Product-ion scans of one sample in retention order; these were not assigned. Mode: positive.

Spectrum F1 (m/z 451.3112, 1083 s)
mass: 83.8743, 125.1337, 125.9320, 129.1643, 149.0217, 153.9874, 157.0989, 169.0980, 181.1059, 189.0881, 223.1425, 247.0729, 254.1463, 265.0650, 344.2565, 375.2959, 381.3058, 393.3154, 394.3072, 394.3307, 425.0117, 449.3164
RelativeIntensity: 40, 43, 54, 39, 39, 45, 49, 49, 48, 45, 43, 39, 64, 57, 40, 100, 43, 49, 42, 65, 45, 42

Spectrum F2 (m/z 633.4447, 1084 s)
mass: 158.9657, 192.8894, 217.0999, 226.9549, 362.9291, 368.1665, 395.7763, 399.7696, 430.9005, 436.9402, 451.3648, 463.3508, 562.3930, 598.4141, 598.9034, 629.4098, 630.3639, 630.5388, 631.3907, 631.4705, 631.5651, 633.4517
RelativeIntensity: 16, 6, 6, 19, 8, 5, 5, 7, 10, 6, 6, 6, 5, 6, 6, 5, 6, 5, 6, 11, 7, 100

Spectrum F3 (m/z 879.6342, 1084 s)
mass: 217.1022, 451.3183, 452.3210, 453.3241, 454.3319
RelativeIntensity: 5, 100, 32, 9, 5

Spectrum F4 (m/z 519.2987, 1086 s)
mass: 181.1698, 207.1352, 209.0445, 226.9457, 243.9475, 337.2706, 347.8358, 351.2220, 371.1849, 375.2838, 382.6687, 398.0235, 404.9066, 447.3598, 451.3166, 452.3171, 453.3263, 471.3958, 483.7525, 515.3528, 516.3521, 517.3762
RelativeIntensity: 8, 8, 10, 16, 8, 9, 12, 9, 7, 8, 9, 8, 7, 7, 100, 58, 14, 16, 8, 11, 17, 27

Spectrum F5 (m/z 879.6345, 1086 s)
mass: 451.3159, 452.3198, 453.3235, 879.6420
RelativeIntensity: 100, 36, 10, 18

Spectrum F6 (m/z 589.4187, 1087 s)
mass: 65.9332, 173.0792, 217.0953, 313.2701, 337.2752, 399.2030, 415.9943, 427.2367, 441.2423, 451.3120, 452.3177, 469.3359, 485.4121, 490.3006, 546.2711, 547.0016, 555.3610, 575.4564, 584.4178, 586.4713, 587.5543, 589.4266
RelativeIntensity: 5, 4, 8, 8, 5, 5, 6, 4, 4, 33, 12, 5, 5, 5, 5, 5, 6, 5, 5, 5, 6, 100

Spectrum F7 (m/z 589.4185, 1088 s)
mass: 157.0795, 158.0914, 160.8182, 161.1364, 173.0765, 174.0873, 182.9634, 261.1061, 311.2631, 347.9764, 403.7253, 451.3166, 452.3174, 455.2616, 461.2733, 567.3623, 575.5097, 586.4550, 587.3470, 587.3925, 587.5464, 589.4271
RelativeIntensity: 5, 5, 6, 5, 10, 6, 5, 7, 5, 5, 7, 24, 17, 5, 5, 5, 6, 5, 6, 9, 8, 100

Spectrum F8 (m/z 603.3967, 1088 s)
mass: 173.0782, 217.0942, 226.9546, 237.1530, 241.9957, 265.9622, 277.1789, 288.9520, 301.2254, 375.1984, 430.8400, 452.2980, 482.2164, 506.7514, 521.2129, 565.0038, 585.5032, 601.4128, 601.4479, 601.4821, 601.5231, 601.7798
RelativeIntensity: 68, 47, 45, 50, 45, 81, 47, 45, 47, 58, 74, 47, 44, 52, 50, 51, 56, 48, 100, 69, 60, 45

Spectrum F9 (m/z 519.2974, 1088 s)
mass: 146.1198, 155.1770, 246.1530, 295.8779, 313.2009, 325.3129, 337.2709, 365.1732, 383.2484, 385.7344, 419.2605, 429.0901, 451.1051, 451.3176, 452.3155, 461.3076, 478.3040, 480.3476, 516.3604, 517.3351, 517.3787, 517.4528
RelativeIntensity: 8, 7, 8, 8, 8, 7, 16, 7, 6, 6, 6, 6, 10, 100, 40, 7, 7, 7, 9, 7, 15, 7

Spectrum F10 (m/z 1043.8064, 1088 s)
mass: 239.9504, 300.9733, 314.2726, 317.0450, 362.9301, 364.9413, 411.1898, 434.9230, 447.2496, 451.3218, 452.3141, 462.1715, 575.3405, 577.3090, 615.4954, 616.4946, 617.4938, 643.6176, 742.2783, 831.9876, 866.1508, 957.8741
RelativeIntensity: 8, 8, 8, 7, 8, 7, 7, 9, 8, 19, 9, 7, 9, 7, 100, 51, 19, 8, 7, 7, 8, 9

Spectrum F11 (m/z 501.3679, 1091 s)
mass: 158.9650, 186.9645, 191.0689, 211.0869, 226.9481, 256.2729, 321.1270, 349.2294, 355.7499, 387.0511, 393.2172, 393.3204, 400.2086, 437.1889, 442.3143, 445.4340, 457.3074, 463.2647, 466.9857, 484.2431, 499.3213, 499.3716
RelativeIntensity: 50, 58, 42, 48, 99, 43, 55, 71, 45, 42, 50, 41, 51, 45, 43, 43, 49, 43, 46, 51, 72, 100

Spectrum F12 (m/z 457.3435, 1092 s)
mass: 185.1183, 296.9680, 305.1384, 325.1590, 386.0281, 389.2205, 393.2054, 419.1347, 441.8494, 455.2779, 455.3141, 455.4405, 457.3487
RelativeIntensity: 8, 5, 6, 6, 8, 4, 7, 5, 8, 12, 21, 6, 100

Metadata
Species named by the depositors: Microbial and fungal isolates from lichen
MS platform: maXis
Preparation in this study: Agar plugs extracted with 4:1 ethyl acetate-methanol plus 0.1% TFA, sonicated, dried, resuspended in acetonitrile; UHPLC Kinetex C18 with water/acetonitrile formic acid gradient, maXis Q-TOF, ESI positive, data-dependent MS/MS.
Sample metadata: material: agar culture extract
Project: Lichen isolates
